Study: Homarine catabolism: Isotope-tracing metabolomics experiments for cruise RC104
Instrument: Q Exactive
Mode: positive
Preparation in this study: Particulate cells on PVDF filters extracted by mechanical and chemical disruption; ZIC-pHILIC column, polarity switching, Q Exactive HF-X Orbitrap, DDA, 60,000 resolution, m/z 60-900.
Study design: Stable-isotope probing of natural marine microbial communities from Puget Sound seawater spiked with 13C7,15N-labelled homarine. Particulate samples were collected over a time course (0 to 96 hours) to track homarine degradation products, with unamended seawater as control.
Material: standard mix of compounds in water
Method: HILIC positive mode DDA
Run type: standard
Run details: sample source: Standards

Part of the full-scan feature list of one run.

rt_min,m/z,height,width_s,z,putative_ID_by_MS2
9.38,257.153,7.6e4,167,1,
9.40,213.098,1.4e5,284,-,
9.45,146.117,1.2e7,40,1,C7H16NO2+
9.45,87.045,8.3e5,23,1,
9.48,147.114,4.8e4,32,-,
9.48,166.086,3.5e4,12,-,
9.50,317.111,7.1e4,16,-,
9.50,358.125,6.8e4,13,-,
9.50,380.107,3.9e4,18,-,
9.50,146.024,3.4e4,13,-,
9.52,295.129,1.7e6,18,1,
9.52,120.081,1.1e5,18,1,
9.52,322.055,4.7e4,16,-,
9.52,285.096,3.9e4,18,1,
9.52,165.064,3.1e4,17,-,
9.54,342.152,4.5e4,18,-,
9.56,284.099,2.4e6,19,1,
9.56,152.057,1.9e6,20,1,C5H6N5O+
9.56,306.081,2.3e5,18,1,
9.56,329.157,1.3e5,16,1,
9.56,82.014,9.0e4,6,-,
9.56,153.054,3.6e4,15,-,
9.58,388.121,6.9e4,17,1,
9.58,135.030,6.1e4,17,-,
9.63,194.118,7.3e4,243,-,
9.74,163.033,5.9e4,170,-,
9.74,84.058,3.0e4,41,-,
9.76,87.045,6.0e5,18,-,
9.78,219.989,3.9e4,53,-,
9.80,143.524,3.3e4,11,-,
9.82,147.124,3.0e4,22,-,
9.82,95.050,2.8e4,16,-,
9.84,94.546,7.0e4,40,-,
9.87,143.171,9.7e4,14,-,
9.87,132.181,6.7e4,14,-,
9.87,221.023,4.9e4,59,-,
9.89,134.108,6.7e4,15,-,
9.89,67.042,4.7e4,17,-,
9.89,61.040,3.4e4,48,-,
9.90,133.099,1.3e5,9,-,
9.90,64.016,8.9e4,45,-,
9.90,93.045,2.8e4,259,-,
9.92,201.134,4.8e4,17,-,
9.92,143.050,4.7e4,18,-,
9.92,143.113,4.4e4,11,-,
9.92,132.130,3.3e4,15,-,
9.92,95.049,2.9e4,9,-,
9.95,143.081,5.7e7,16,1,
9.95,132.102,4.1e7,15,1,
9.95,133.105,2.7e6,15,1,
9.95,97.076,7.2e5,18,1,
9.95,144.078,4.3e5,15,1,
9.95,60.045,9.5e4,26,-,
9.95,142.640,7.9e4,11,-,
9.95,143.525,7.0e4,10,-,
9.95,131.710,5.6e4,10,-,
9.95,132.495,4.5e4,13,-,
9.95,239.985,3.6e4,34,-,
9.95,126.055,2.7e4,30,-,
9.97,94.546,7.5e4,13,-,
9.97,158.165,6.9e4,531,-,
9.97,101.071,4.8e4,25,-,
9.97,60.058,4.7e4,40,-,
9.97,179.997,3.3e4,28,-,
9.99,142.991,1.2e5,14,-,
9.99,132.022,8.3e4,13,-,
9.99,156.991,5.9e4,258,-,
9.99,68.050,4.6e4,19,-,
9.99,132.130,3.1e4,15,-,
10.01,62.061,2.2e5,279,-,
10.01,60.064,1.5e5,72,-,
10.01,437.996,2.8e4,35,-,
10.03,166.071,4.6e4,55,-,
10.03,137.051,4.0e4,6,-,
10.06,786.164,2.8e5,21,1,
10.06,470.234,2.2e5,21,1,
10.08,425.176,5.3e5,23,1,
10.08,82.014,1.5e5,31,-,
10.08,483.229,4.6e4,16,-,
10.08,447.158,4.5e4,21,-,
10.08,404.570,3.7e4,16,2,
10.08,479.093,3.5e4,13,-,
10.10,259.147,3.2e5,22,1,
10.10,163.133,2.2e5,24,1,
10.10,180.159,1.1e5,20,-,
10.10,318.112,8.7e4,46,1,
10.10,198.185,5.0e4,22,-,
10.10,140.004,2.8e4,18,-,
10.12,136.062,4.3e4,38,-,
10.12,215.089,3.1e4,9,-,
10.16,457.112,5.4e5,22,1,flavin mononucleotide; C17H21N4O9P [M+H]+
10.16,95.050,4.1e4,11,-,
10.19,136.047,3.0e5,16,-,
10.19,134.965,8.8e4,7,-,
10.19,135.130,5.3e4,11,-,
10.19,285.098,4.7e4,21,-,
10.19,407.166,3.6e4,41,-,C16H27N2O10+
10.19,135.076,2.8e4,8,-,
10.21,135.047,3.9e7,16,1,
10.21,315.108,1.1e5,22,1,
10.21,63.027,9.8e4,12,-,
10.21,173.059,4.8e4,16,-,
10.23,134.643,4.9e4,12,-,
10.23,135.454,4.7e4,7,-,
10.23,479.081,3.6e4,22,-,
10.26,156.032,1.1e6,18,1,C3H10NO4S+
10.26,138.022,1.4e5,16,-,
10.26,260.055,7.0e4,18,1,
10.26,178.014,7.0e4,19,-,
10.26,318.103,3.8e4,19,-,
10.26,95.050,3.7e4,10,-,
10.26,241.010,3.5e4,18,-,
10.26,135.019,2.9e4,11,-,
10.26,182.048,2.9e4,18,-,
10.28,152.047,1.1e5,17,-,
10.28,223.063,7.6e4,16,-,
10.28,255.107,7.0e4,17,-,
10.28,219.028,6.0e4,16,-,
10.28,293.063,4.2e4,13,-,
10.30,300.165,8.5e5,16,1,
10.30,277.089,4.6e5,15,1,
10.30,272.134,4.3e5,17,1,
10.30,118.086,2.9e5,5,-,
10.30,138.055,2.0e5,5,-,
10.30,112.051,6.8e4,5,-,
10.30,150.077,6.0e4,5,-,
10.30,105.070,4.7e4,6,-,
10.30,126.066,4.3e4,6,-,
10.30,93.055,3.4e4,15,-,
10.30,299.001,3.2e4,15,-,
10.30,85.029,2.8e4,15,-,
10.41,194.085,8.7e4,629,-,C7H16NO3S+
10.52,199.041,5.1e4,82,-,
10.54,151.042,1.7e7,16,1,C5H11O3S+
10.54,79.022,8.0e5,15,1,
10.54,152.042,1.3e5,16,-,
10.59,82.014,1.5e5,5,-,
10.61,97.992,6.7e5,61,-,
10.61,94.546,7.4e4,87,-,
10.61,104.107,2.8e4,51,-,
10.63,165.064,4.2e4,39,-,
10.63,95.050,2.9e4,24,-,
10.68,246.082,1.1e5,14,1,
10.68,220.129,4.3e4,13,-,
10.68,60.058,3.4e4,26,-,
10.70,162.076,1.0e7,16,1,
10.70,98.060,9.6e5,16,1,
10.70,144.065,7.4e5,16,1,
10.70,116.071,4.0e5,14,1,
10.70,205.068,9.2e4,13,-,
10.70,194.077,4.7e4,16,-,
10.70,245.048,4.7e4,16,-,
10.72,90.055,1.6e6,15,1,
10.72,163.073,3.5e4,13,-,
10.74,162.089,2.8e4,15,-,
10.76,450.077,2.9e4,19,-,
10.81,346.055,5.8e5,17,1,
10.81,267.145,5.3e4,19,-,C12H19N4O3+
10.81,304.125,4.3e4,19,-,
10.81,368.037,3.4e4,17,-,
10.83,241.129,1.2e6,19,1,Anserine; C10H16N4O3 [M+H]+
10.83,121.069,7.0e4,20,-,
10.83,263.111,2.7e4,22,-,
11.02,82.014,1.4e5,17,-,
11.02,239.021,7.7e4,268,-,
11.02,223.987,3.2e4,128,-,
11.04,225.021,7.3e4,303,-,
11.06,182.032,1.0e5,308,-,
11.06,195.974,6.3e4,65,-,
11.11,181.031,4.2e5,306,-,
11.11,183.028,1.1e5,304,-,
11.11,241.019,3.4e4,189,-,
11.11,314.001,3.0e4,235,-,
11.16,193.053,1.0e5,19,1,
11.16,237.987,6.6e4,279,-,
11.16,267.976,3.3e4,113,-,
11.28,82.014,1.4e5,14,-,
11.35,148.004,4.6e4,17,-,
11.35,288.035,3.4e4,18,-,
11.38,126.022,1.4e6,17,1,C2H7NO3S [M+H]+
11.38,230.044,1.7e5,17,1,
11.38,246.022,4.7e4,18,-,
11.38,189.018,3.2e4,17,-,
11.40,152.038,3.8e4,17,-,
11.40,287.001,3.3e4,17,1,
11.40,246.110,3.2e4,21,-,
11.42,230.096,1.6e6,18,1,Ergothioneine; C9H15N3O2S [M+H]+
11.42,184.090,4.3e4,17,-,
11.42,229.010,4.1e4,17,-,
11.45,186.106,1.8e5,17,1,C8H16N3S+
11.45,229.088,8.9e4,13,-,
11.45,261.101,7.4e4,15,1,
11.45,244.075,4.5e4,15,-,
11.45,127.033,4.4e4,17,-,
11.45,201.117,2.8e4,15,-,
11.47,245.107,3.6e5,18,-,C9H17N4O2S+
11.47,293.092,3.3e4,17,-,
11.49,159.076,1.7e6,15,1,5-hydroxyectoine; C6H10N2O3 [M+H]+
11.54,199.041,6.5e4,65,-,
11.61,269.010,4.1e4,264,1,
11.68,199.041,6.5e4,10,-,
11.71,120.066,8.4e5,18,1,
11.71,114.559,6.5e4,251,-,
11.71,183.061,3.7e4,14,-,
11.71,198.009,3.5e4,30,-,
11.73,82.014,1.5e5,28,-,
11.73,74.061,6.5e4,24,-,
11.75,314.998,3.5e4,276,-,
11.75,240.022,3.2e4,227,1,
11.78,165.070,2.2e5,480,-,
11.83,199.006,4.4e4,255,-,
11.89,164.067,3.7e6,568,1,
11.89,166.046,3.6e5,548,-,
11.89,313.000,1.2e5,311,-,
11.89,199.041,6.5e4,173,-,
11.92,348.070,4.7e5,15,1,
11.92,411.066,4.7e4,15,1,
11.92,686.085,3.5e4,15,1,
11.94,664.116,4.5e5,16,1,
11.94,332.562,1.2e5,16,2,
11.97,82.014,1.6e5,10,-,
11.97,95.044,9.3e4,425,-,
11.97,213.098,4.0e4,207,-,
11.99,136.062,4.1e5,19,1,
11.99,123.055,1.9e5,22,1,
12.04,148.060,1.1e6,16,1,
12.04,90.055,9.8e5,15,1,
12.04,88.040,8.3e4,14,-,
12.04,116.071,3.6e4,16,-,
12.06,165.064,3.9e4,227,-,
12.08,171.076,3.7e4,15,-,
12.10,190.071,1.5e6,15,1,
12.10,130.050,9.8e5,15,1,C5H8NO3+
12.10,235.129,7.3e5,15,1,
12.10,84.045,1.9e5,15,-,
12.10,172.060,1.2e5,15,1,C7H10NO4+
12.12,104.071,3.3e6,16,1,
12.12,86.061,5.1e5,16,1,
12.12,87.045,4.6e5,15,1,
12.12,105.074,1.4e5,15,1,
12.12,69.034,6.3e4,13,-,
12.12,102.055,3.6e4,19,-,
12.12,212.053,3.4e4,15,-,
12.14,94.546,7.7e4,212,-,
12.14,80.050,3.2e4,29,-,
12.14,68.050,2.8e4,26,-,
12.17,95.050,3.4e4,77,-,
12.19,110.072,6.1e4,22,-,
12.19,260.055,3.4e4,22,-,
12.19,112.076,2.9e4,18,-,
12.19,173.059,2.8e4,20,-,
12.21,156.032,6.9e5,22,1,C3H10NO4S+
12.21,82.014,1.6e5,14,-,
12.21,253.129,4.1e4,19,-,C11H17N4O3+
12.21,182.048,4.0e4,18,-,
12.23,227.114,7.8e5,18,1,Carnosine; C9H14N4O3 [M+H]+
12.23,217.013,4.4e4,15,-,
12.23,219.028,4.3e4,22,-,
12.23,290.110,3.5e4,16,-,
12.28,154.017,1.4e5,16,-,
12.30,178.014,3.5e4,23,-,
12.37,123.055,6.0e4,8,-,
12.39,75.100,7.6e4,371,-,
12.44,82.014,1.5e5,114,-,
12.44,102.034,9.7e4,123,-,
12.46,140.038,5.9e5,17,1,
12.46,244.060,4.3e4,18,-,
12.46,83.015,2.7e4,244,-,
12.49,166.053,7.0e4,17,-,
12.53,162.076,9.3e5,14,1,
12.53,144.066,2.7e5,14,1,
12.53,225.072,6.6e4,12,-,
12.53,116.071,5.4e4,17,-,
12.56,98.060,6.0e4,15,-,
12.56,247.054,3.0e4,14,-,
12.58,664.116,6.1e4,17,1,
12.58,241.049,2.8e4,15,-,
12.60,176.055,7.6e5,12,1,
12.60,221.113,3.9e5,12,1,
12.60,158.045,2.7e5,12,1,
12.60,84.045,6.6e4,12,-,
12.60,239.051,3.9e4,15,-,
12.60,76.040,3.1e4,11,-,
12.63,112.040,4.0e4,12,-,
12.63,198.037,2.8e4,12,-,
12.65,122.547,6.0e4,522,-,
12.70,560.079,5.3e4,14,-,C15H24N5O14P2+
12.72,235.056,3.2e4,14,-,
12.74,173.021,1.7e5,13,-,
12.74,277.043,2.8e4,17,-,
12.76,98.985,1.7e5,19,-,
12.76,140.011,4.4e4,20,-,
12.84,406.119,4.8e4,17,1,
12.84,365.105,3.5e4,19,-,
12.86,360.150,1.8e5,17,1,
12.86,240.998,3.9e4,245,-,
12.86,95.050,3.4e4,24,-,
12.89,625.115,9.2e4,16,1,
12.89,630.057,3.7e4,13,1,
12.91,608.089,1.5e5,16,1,
12.93,138.055,2.7e4,17,-,
12.96,185.056,2.8e4,20,-,
12.98,168.029,1.6e6,21,1,
13.00,213.087,2.4e5,21,-,
13.00,163.050,8.3e4,20,-,
13.00,288.029,8.0e4,21,1,
13.00,124.006,7.8e4,14,-,
13.00,274.034,5.3e4,14,-,
13.03,187.038,3.2e4,16,-,
13.05,170.012,2.9e5,16,-,
13.05,94.029,4.6e4,18,-,
13.19,197.008,3.2e5,532,1,
13.24,231.983,9.0e4,234,-,
13.26,239.070,9.5e4,15,-,
13.33,328.978,3.4e4,446,-,
13.36,97.029,7.9e4,15,-,
13.38,284.988,3.8e4,415,-,
13.42,428.037,8.6e4,21,1,
13.42,278.063,7.0e4,14,-,
13.42,261.037,6.0e4,15,-,
13.42,491.033,5.6e4,24,1,
13.42,324.033,2.8e4,15,-,
13.45,98.985,6.3e4,16,-,
13.47,283.019,2.7e4,14,-,
13.54,212.986,3.5e4,204,-,
13.61,223.075,1.2e5,25,1,
13.63,308.028,3.2e4,20,-,
13.73,104.107,3.5e6,25,1,
13.73,105.111,1.8e5,22,1,
13.73,198.009,3.3e4,8,-,
13.75,95.049,4.1e4,7,-,
13.77,405.009,7.1e4,16,1,Uridine 5'-diphosphate; C9H14N2O12P2 [M+H]+
13.77,589.031,4.1e4,16,1,
13.77,422.036,2.8e4,14,-,
13.79,584.089,2.2e5,14,1,Uridine diphosphate glucose; C15H24N2O17P2 [M+NH4]+
13.84,247.960,3.2e4,116,-,
13.87,102.034,9.8e4,84,-,
13.94,253.965,3.7e4,195,-,
14.05,427.061,3.0e4,15,-,
14.08,364.065,2.8e5,15,1,
14.10,60.082,1.7e5,37,-,
14.10,152.057,4.3e4,19,-,
14.12,80.050,5.6e4,53,-,
14.12,140.997,3.8e4,193,-,
14.17,292.984,9.8e4,17,1,
14.17,225.016,6.6e4,15,-,C6H10O7P+
14.17,127.039,6.4e4,15,-,
14.17,308.962,4.2e4,18,-,
14.17,283.019,3.3e4,15,-,
14.17,324.033,3.2e4,18,-,
14.19,744.082,2.1e5,18,1,
14.19,278.063,7.6e4,15,1,
14.19,261.037,4.3e4,14,-,
14.19,95.050,4.1e4,35,-,
14.19,243.026,3.0e4,14,-,
14.22,98.985,6.1e4,18,-,
14.22,372.545,6.0e4,17,-,
14.26,570.999,5.0e4,21,1,
14.26,383.529,2.9e4,18,2,
14.29,529.972,3.4e4,20,1,
14.31,123.055,2.1e5,44,-,
14.31,82.014,1.3e5,27,-,
14.38,136.062,1.9e5,73,1,
14.40,244.111,1.7e5,43,-,
14.43,198.009,3.0e4,34,-,
14.45,187.000,3.0e4,24,-,
14.50,102.034,1.0e5,578,-,
14.59,613.159,1.4e5,16,1,
14.61,307.083,3.1e4,17,-,
14.66,691.102,1.0e5,18,1,
14.66,245.008,6.1e4,16,-,
14.73,140.997,3.3e4,41,-,
14.76,244.024,1.2e5,23,1,
14.76,202.997,9.1e4,21,1,
14.76,218.975,4.8e4,20,-,
14.76,240.956,3.2e4,23,-,
14.78,224.979,8.6e4,24,-,
14.80,260.001,6.5e4,20,-,
14.80,282.970,3.0e4,23,1,
14.80,299.981,2.9e4,24,-,
14.83,221.008,3.2e4,20,-,
14.94,256.030,3.1e4,18,-,
14.97,297.057,6.2e4,18,-,
15.04,82.014,1.3e5,104,-,
15.04,95.050,5.0e4,80,-,
15.13,253.965,3.5e4,331,-,
15.32,198.009,3.1e4,37,-,
15.60,171.959,5.0e4,591,-,
15.62,304.937,2.9e4,231,-,
15.65,237.987,4.6e4,318,-,
15.71,94.547,5.9e4,273,-,
16.09,198.009,3.1e4,34,-,
16.16,95.050,6.8e4,18,-,
16.48,94.546,5.9e4,74,-,
16.58,82.014,1.2e5,16,-,
16.60,95.050,5.9e4,26,-,
16.60,84.081,5.6e4,22,-,
16.62,189.160,4.9e6,22,1,C9H21N2O2+
16.62,163.133,1.1e5,190,-,
16.62,144.138,1.0e5,25,-,
